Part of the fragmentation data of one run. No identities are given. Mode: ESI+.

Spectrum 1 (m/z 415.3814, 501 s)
413.3293 1.000
413.2917 0.818
397.4114 0.485
397.3500 0.515
396.4215 0.606
379.3345 0.455
269.8581 0.606
243.1799 0.606
218.8506 0.636
217.1627 0.576
214.1700 0.818
210.1333 0.667
192.1125 0.636
181.1035 0.758
180.9029 0.606
175.1151 0.697
171.1155 0.424
161.1004 0.697
159.1130 0.727
157.1205 0.697
157.1006 0.606
135.1152 0.758
121.0990 0.606
115.0526 0.576
108.0547 0.667
105.0676 0.636
105.0339 0.727
95.0791 0.576

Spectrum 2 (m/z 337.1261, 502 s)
335.2171 0.826
335.1191 0.957
225.1542 0.870
134.0978 0.609
106.0681 1.000

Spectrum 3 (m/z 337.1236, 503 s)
322.2657 0.292
321.3206 0.319
135.0989 0.347
134.0956 1.000

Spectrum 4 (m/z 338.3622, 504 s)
336.1270 0.314
322.3210 0.627
321.3101 1.000
304.3072 0.588
303.3049 0.334
282.2758 0.353
268.2631 0.373
267.1213 0.412
251.2380 0.471
240.2402 0.412
202.8964 0.471
170.1571 0.373
151.0985 0.451
114.0970 0.373
111.1202 0.490
111.0829 0.510
100.0812 0.451
97.1024 0.432
97.0652 0.373

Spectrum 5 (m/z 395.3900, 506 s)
393.2977 1.000
375.3398 0.118
302.2987 0.081
298.2541 0.132
297.2626 0.180
289.2972 0.103
287.2679 0.085
275.2693 0.092
258.2318 0.081
256.2152 0.092
255.2081 0.114
247.2380 0.118
227.1811 0.140
220.1261 0.096
215.1838 0.081
213.1658 0.096
199.1502 0.324
173.1318 0.088
172.1183 0.081
168.0399 0.081
160.1229 0.110
159.1201 0.257
157.1009 0.099
150.0269 0.088
149.0244 0.158
147.1183 0.257
145.1021 0.162
133.1000 0.268
131.0829 0.114
130.0797 0.092
129.0667 0.081
117.0700 0.077
111.1161 0.077
107.0862 0.151
105.0706 0.147
95.0842 0.081

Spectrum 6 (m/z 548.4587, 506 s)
546.4945 0.098
546.4357 0.098
542.8945 0.320
542.3902 0.542
541.4207 0.204
540.9147 0.404
540.4167 0.560
539.9130 1.000
539.7618 0.102
472.3846 0.098
444.3544 0.200
438.0902 0.098
356.7785 0.098
336.7697 0.107
328.7656 0.107
328.2634 0.107
327.7658 0.173
301.2281 0.111
298.7362 0.213
290.2413 0.098
273.2096 0.120
261.1988 0.098
233.1739 0.169
232.1740 0.111
231.1971 0.182
214.1545 0.169
173.1547 0.187
117.0912 0.151
115.1127 0.209
115.0719 0.129

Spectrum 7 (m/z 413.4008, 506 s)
411.3549 0.174
396.3733 0.328
395.3667 1.000
376.3959 0.104
353.3227 0.144
326.9872 0.114
302.8278 0.104
302.1466 0.129
301.1374 0.184
287.2332 0.114
283.2308 0.099
273.2129 0.169
247.2405 0.139
241.1939 0.114
237.1872 0.099
217.0925 0.154
207.2064 0.119
201.1652 0.124
187.1479 0.124
177.1271 0.194
175.1468 0.099
173.1345 0.104
159.1154 0.283
145.1031 0.114
144.0985 0.114
135.1182 0.114
133.0997 0.119
132.0910 0.124
129.0697 0.114
117.0660 0.154
115.0548 0.099
111.1182 0.124
108.0878 0.099
107.0855 0.104
105.0678 0.164
95.0869 0.134

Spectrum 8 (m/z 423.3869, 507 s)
405.3511 0.119
339.2705 0.207
328.2747 0.383
327.2687 1.000
313.2560 0.168
271.2131 0.116
259.2065 0.137
257.2268 0.228
245.2234 0.186
232.2135 0.109
229.1918 0.095
220.1796 0.105
219.1728 0.428
218.1988 0.175
217.1949 0.242
216.1824 0.098
205.1919 0.235
204.1778 0.130
191.1799 0.133
177.1654 0.179
177.1288 0.151
161.1340 0.119
158.1015 0.095
149.1338 0.119
147.1172 0.168
145.1010 0.144
137.1373 0.182
137.0960 0.130
123.1157 0.133
121.0706 0.091
119.0854 0.119
109.1006 0.172
108.0857 0.126
107.0860 0.302
105.0722 0.239
93.0684 0.179

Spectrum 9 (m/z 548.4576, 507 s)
543.4002 0.042
542.8904 0.137
542.3922 0.261
541.4196 0.039
540.9153 0.188
540.4147 0.884
539.9145 1.000
387.2423 0.035
359.2565 0.034
328.2682 0.045
301.2184 0.064
298.7388 0.044
289.2350 0.053
282.2759 0.035
272.1970 0.048
270.2186 0.053
269.7198 0.132
243.1757 0.041
241.2060 0.045
233.1753 0.063
231.1931 0.092
214.1531 0.120
175.1322 0.050
173.1533 0.246
117.0901 0.136
115.1123 0.120

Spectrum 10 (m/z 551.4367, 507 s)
549.9246 0.090
549.4304 0.330
549.3730 0.067
548.9295 1.000
548.4272 0.807
543.3898 0.199
542.8907 0.266
542.3899 0.487
541.9310 0.064
541.4283 0.129
540.9158 0.275
540.4128 0.618
539.9149 0.476
463.3648 0.065
413.2616 0.089
347.2748 0.099
328.2657 0.072
301.7211 0.067
298.7338 0.095
291.2177 0.074
289.2329 0.065
272.1939 0.111
269.7211 0.137
244.1763 0.067
243.1766 0.064
241.2010 0.069
233.1730 0.193
231.1966 0.392
214.1564 0.114
173.1536 0.343
117.0899 0.139
115.1120 0.340

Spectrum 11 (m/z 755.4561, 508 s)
753.8859 0.044
753.0784 0.096
752.5709 0.088
752.0727 0.140
751.5803 0.048
746.5247 0.044
745.5335 0.059
715.2169 0.052
553.3898 0.054
429.3498 0.046
405.3162 0.048
385.8059 0.050
368.1411 0.048
366.1396 0.387
365.1357 1.000
330.2489 0.063
308.2386 0.042
302.1778 0.048
301.2216 0.048
272.1982 0.050
272.0935 0.059
270.2176 0.084
252.1752 0.059
243.1781 0.067
231.2050 0.044
214.1507 0.059
187.1110 0.044
175.1310 0.065
173.1525 0.176
165.0790 0.046
149.0237 0.046
133.9806 0.044
117.0895 0.044
115.1084 0.067
107.0876 0.050
101.0977 0.042

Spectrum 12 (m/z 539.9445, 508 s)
538.4302 0.147
531.9065 0.076
480.3991 0.076
463.3615 0.078
407.3025 0.080
406.3297 0.089
405.3187 0.155
356.7818 0.093
349.2555 0.076
348.2780 0.100
347.2802 0.122
330.2387 0.091
327.7646 0.202
301.2167 0.149
300.2492 0.102
299.2468 0.098
298.7402 0.289
291.2119 0.189
289.2384 0.131
273.1578 0.082
272.1990 0.158
269.7192 0.438
261.2092 0.096
251.1859 0.093
243.1770 0.184
241.1973 0.196
233.1761 0.311
231.1953 0.429
214.1547 0.144
175.1301 0.240
174.1559 0.362
173.1537 1.000
117.0895 0.236
116.1144 0.147
115.1107 0.416

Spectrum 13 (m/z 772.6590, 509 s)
770.5870 0.576
769.4958 0.636
756.5781 0.909
755.5862 1.000
720.5432 0.667
711.5693 0.424
704.5480 0.788
677.5135 0.697
659.4559 0.606
633.4345 0.606
540.4037 0.636
531.3303 0.454
523.4567 0.576
521.2166 0.576
425.4099 0.818
413.2646 0.727
390.3075 0.636
365.1273 0.454
361.2574 0.879
310.3083 0.576
299.0682 0.636
243.1783 0.606
227.2053 0.636
215.1341 0.636
179.1343 0.667
175.1309 0.576
173.1539 0.515
157.1205 0.636
155.1827 0.667
133.0836 0.545
118.0748 0.576
107.9699 0.606
90.9800 0.667

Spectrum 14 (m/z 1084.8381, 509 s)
1082.8171 0.104
1081.8210 0.623
1080.8284 1.000
1079.9526 0.149
1079.8243 0.396
1069.8234 0.136
1063.7908 0.123
1036.9222 0.123
1011.6871 0.136
960.6698 0.136
562.2971 0.149
492.3759 0.143
359.1783 0.143
291.2160 0.143
289.2380 0.130
269.8221 0.143
226.9477 0.156
200.8683 0.162
115.1093 0.227

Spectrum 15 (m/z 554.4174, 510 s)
552.4072 0.212
551.9078 0.688
551.4036 0.996
550.9044 1.000
544.3938 0.075
543.9002 0.161
543.3934 0.185
542.8911 0.359
542.3910 0.249
389.2560 0.054
347.2768 0.052
330.2370 0.064
302.2161 0.059
301.2173 0.151
295.2307 0.061
289.2371 0.062
272.1939 0.089
244.1821 0.055
243.1749 0.168
231.1927 0.083
215.1530 0.057
214.1572 0.168
173.1527 0.315
159.1363 0.057
117.0912 0.083
115.1108 0.052

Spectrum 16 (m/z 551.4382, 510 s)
549.9274 0.156
549.4303 0.377
548.9278 1.000
548.4258 0.816
543.9008 0.066
543.3929 0.144
542.8907 0.334
542.3907 0.462
541.4162 0.074
540.9156 0.410
540.4142 0.765
539.9114 0.570
405.3190 0.060
327.7595 0.107
301.2179 0.069
298.7404 0.126
289.2359 0.080
272.1965 0.204
270.2188 0.084
269.7181 0.176
243.1756 0.189
233.1741 0.183
231.1949 0.259
214.1542 0.181
185.1339 0.061
175.1338 0.097
174.1534 0.094
173.1538 0.507
117.0899 0.080
115.1114 0.267

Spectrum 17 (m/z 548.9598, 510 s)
543.3925 0.054
542.8915 0.179
542.3896 0.272
541.4167 0.049
540.9155 0.218
540.4139 0.594
539.9135 1.000
356.7777 0.042
330.2418 0.045
327.7586 0.051
298.7381 0.118
291.2195 0.051
289.2361 0.049
272.1978 0.052
270.2211 0.054
269.7196 0.201
251.1839 0.044
243.1757 0.102
241.2016 0.043
233.1728 0.133
232.2016 0.045
231.1960 0.120
214.1553 0.047
175.1326 0.083
174.1583 0.048
173.1534 0.334
117.0912 0.120
116.1138 0.043
115.1113 0.158

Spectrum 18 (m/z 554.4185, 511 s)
552.4096 0.203
551.9050 0.638
551.4047 1.000
550.9026 0.842
543.8931 0.052
543.3944 0.229
542.8901 0.227
542.3913 0.243
487.3139 0.045
429.2831 0.055
371.2392 0.044
369.2668 0.046
330.7384 0.044
301.7225 0.056
301.2220 0.044
289.2345 0.056
277.2101 0.041
272.6982 0.051
272.1942 0.102
255.1558 0.082
243.1750 0.068
233.1730 0.041
231.1973 0.078
214.1586 0.045
185.1346 0.040
173.1528 0.138
117.0910 0.035
115.1116 0.069

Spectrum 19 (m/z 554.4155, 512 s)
552.4789 0.072
552.4055 0.400
551.9079 1.000
551.4064 0.977
550.9050 0.916
543.8964 0.107
543.3982 0.277
542.8952 0.386
542.3896 0.149
445.3282 0.095
429.2797 0.074
427.2922 0.067
359.7663 0.086
312.2270 0.079
311.2209 0.077
301.2201 0.102
290.2478 0.098
272.1943 0.156
255.1532 0.081
243.1768 0.109
243.1272 0.065
231.1925 0.088
215.1635 0.065
214.1561 0.135
174.1586 0.070
173.1543 0.121
117.0940 0.102
115.1101 0.100

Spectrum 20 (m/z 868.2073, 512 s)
864.6631 0.388
862.1511 0.299
853.5806 0.239
825.5718 0.343
656.4980 0.329
598.9653 0.284
539.4382 0.299
429.2757 0.194
349.2639 0.299
300.0627 0.314
283.9505 0.314
255.1483 0.314
245.1214 0.343
243.9462 0.343
233.1725 0.956
231.1943 0.269
214.1526 0.299
174.1614 0.388
173.1510 1.000
123.9400 0.299
118.0964 0.358
117.0928 0.403
115.1130 0.358

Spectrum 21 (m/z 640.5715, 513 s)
638.8903 0.101
638.4254 0.111
637.9509 0.106
632.9642 0.106
624.5152 0.710
623.5089 1.000
621.9185 0.101
575.1028 0.121
439.8018 0.101
392.7505 0.106
385.3620 0.203
372.2300 0.106
371.2292 0.135
341.3413 0.222
330.2559 0.106
327.7568 0.111
311.2370 0.111
307.7464 0.106
301.2313 0.126
292.8672 0.126
269.7241 0.135
253.2907 0.106
244.1698 0.101
239.1512 0.106
234.1837 0.106
233.1778 0.097
230.1215 0.097
228.8204 0.101
221.1415 0.101
205.1371 0.111
177.1130 0.227
141.1622 0.116
141.1131 0.174
137.1029 0.126
133.0857 0.270
125.1295 0.101

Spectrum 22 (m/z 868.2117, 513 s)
866.6235 0.380
865.6221 0.268
864.5920 0.310
861.1705 0.282
860.2256 0.296
858.9433 0.479
858.5121 0.268
799.1718 0.296
785.6728 0.268
762.4032 0.268
609.4525 0.310
601.4346 0.310
580.8145 0.296
553.3893 0.268
543.3943 0.239
541.1249 0.268
429.2835 0.268
369.2570 0.366
337.1125 0.282
260.1842 0.282
251.1846 0.310
232.1951 0.465
231.1995 0.268
215.1370 0.268
175.1310 0.239
174.1619 0.268
173.1506 0.789
117.0926 0.296
115.1144 1.000
115.0824 0.268

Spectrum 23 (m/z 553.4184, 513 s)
551.9052 0.147
551.6274 0.045
551.4045 0.454
551.0253 0.036
550.9041 1.000
550.8334 0.039
550.3962 0.037
543.8898 0.059
543.3909 0.109
542.8925 0.212
542.3923 0.209
533.8745 0.036
471.3764 0.037
443.2860 0.036
427.2962 0.039
384.9222 0.037
369.2616 0.065
361.2536 0.036
308.1826 0.036
307.1433 0.039
295.2220 0.051
272.1973 0.048
243.1707 0.062
233.1716 0.042
214.1590 0.060
185.1316 0.062
173.1524 0.056
117.0914 0.109
115.1115 0.054

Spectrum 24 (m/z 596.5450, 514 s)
594.4493 0.082
581.4757 0.078
580.5243 0.216
580.4871 0.343
579.4824 1.000
567.4333 0.097
561.4965 0.075
544.5295 0.082
535.4416 0.063
481.9473 0.090
385.3663 0.063
342.3466 0.093
341.3379 0.209
340.2958 0.071
328.2069 0.116
327.2018 0.142
311.2581 0.071
310.3047 0.075
288.8324 0.075
283.1755 0.067
279.1334 0.071
265.1670 0.078
239.1470 0.090
221.1328 0.075
209.9863 0.075
195.1723 0.078
192.1400 0.075
181.1516 0.071
178.1166 0.131
178.0874 0.082
177.1120 0.358
173.1605 0.075
153.1609 0.071
147.0449 0.093
135.1128 0.082
133.0865 0.153

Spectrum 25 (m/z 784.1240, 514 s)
782.6031 0.213
782.1771 0.066
782.1014 0.398
781.5978 0.545
781.1766 0.107
781.0961 1.000
780.9042 0.063
780.6646 0.104
780.5942 0.545
779.2551 0.061
775.0151 0.066
772.5746 0.095
772.0775 0.141
701.4326 0.066
658.8892 0.069
621.8739 0.078
594.1578 0.072
405.3266 0.061
366.1371 0.115
349.2515 0.072
337.1162 0.130
323.1801 0.063
298.7379 0.081
289.2380 0.138
233.1766 0.101
231.1922 0.205
214.1496 0.066
203.1600 0.069
184.8956 0.061
175.1278 0.072
174.1496 0.110
173.1563 0.277
115.1148 0.118
99.0774 0.069
97.0613 0.081

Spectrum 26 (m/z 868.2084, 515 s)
864.6059 0.194
863.9066 0.247
861.6494 0.226
853.5886 0.204
785.6675 0.215
736.0223 0.226
698.5661 0.204
661.4487 0.204
497.3996 0.204
480.3799 0.215
353.2310 0.215
313.2044 0.204
311.2898 0.215
309.2097 0.204
261.1955 0.215
257.2009 0.247
233.1763 0.387
231.1960 0.645
176.1322 0.226
175.1349 0.505
174.1562 0.204
173.1541 0.946
143.1035 0.290
117.0897 0.978
116.1235 0.204
115.1118 1.000
115.0761 0.258

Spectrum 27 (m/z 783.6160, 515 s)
782.0933 0.229
781.7530 0.058
781.6014 0.529
781.0950 1.000
780.7894 0.037
780.5931 0.890
780.5157 0.037
780.1190 0.058
774.5542 0.059
773.0669 0.038
772.5800 0.056
675.6417 0.042
561.3958 0.042
529.3412 0.037
414.8253 0.037
407.2868 0.038
366.1448 0.063
365.1388 0.052
330.7548 0.037
328.2863 0.056
327.7534 0.037
298.7384 0.040
290.2466 0.042
269.7226 0.049
255.2310 0.037
233.0776 0.037
231.1924 0.073
214.1537 0.047
185.1391 0.037
175.1304 0.054
174.1530 0.038
173.1545 0.216
135.0435 0.038
117.0910 0.098
115.1131 0.119

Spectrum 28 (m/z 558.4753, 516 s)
556.4605 1.000
556.4244 0.913
555.4890 0.826
545.4348 0.956
451.7879 0.956
391.0268 0.870
390.0524 0.956
381.3299 0.913
371.3523 0.870
309.2810 0.870
304.3103 0.913
284.2354 0.826
245.1495 0.913
240.1572 1.000
175.1310 0.913
173.1540 0.913
123.9378 0.826
110.0311 0.913

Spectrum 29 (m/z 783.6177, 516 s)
782.0990 0.221
781.7623 0.040
781.7195 0.045
781.5967 0.666
781.4825 0.050
781.0972 1.000
780.9102 0.042
780.5932 0.822
779.6939 0.038
777.6938 0.038
775.5779 0.038
774.5629 0.061
774.0915 0.048
773.0729 0.060
772.5892 0.048
772.0833 0.048
579.4357 0.042
548.4664 0.042
522.4507 0.047
372.2800 0.038
369.2580 0.048
337.0992 0.056
243.1768 0.050
233.1745 0.061
232.2043 0.038
231.1930 0.128
175.1293 0.038
173.1534 0.201
145.1298 0.043
118.0925 0.070
117.0930 0.051
116.1150 0.055
115.1130 0.070

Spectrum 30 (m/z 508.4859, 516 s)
506.4040 0.069
493.4380 0.088
492.4337 0.471
491.4318 1.000
491.3022 0.065
483.8123 0.078
465.3918 0.108
451.1865 0.072
449.7841 0.059
403.3831 0.082
386.3733 0.065
385.3658 0.069
370.2612 0.062
342.3456 0.111
341.3401 0.114
253.2895 0.098
240.9281 0.069
240.1594 0.056
239.1509 0.301
233.1748 0.075
221.1419 0.098
220.9055 0.065
216.1005 0.062
200.1533 0.065
183.2128 0.056
177.1125 0.088
167.1082 0.072
158.1590 0.065
157.0870 0.088
155.1382 0.075
149.0213 0.062
136.1154 0.069
133.0852 0.144
107.9638 0.069
105.0666 0.062
95.0796 0.069

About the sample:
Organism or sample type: Homo sapiens
MS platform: maXis
Material: skin swab
Dataset: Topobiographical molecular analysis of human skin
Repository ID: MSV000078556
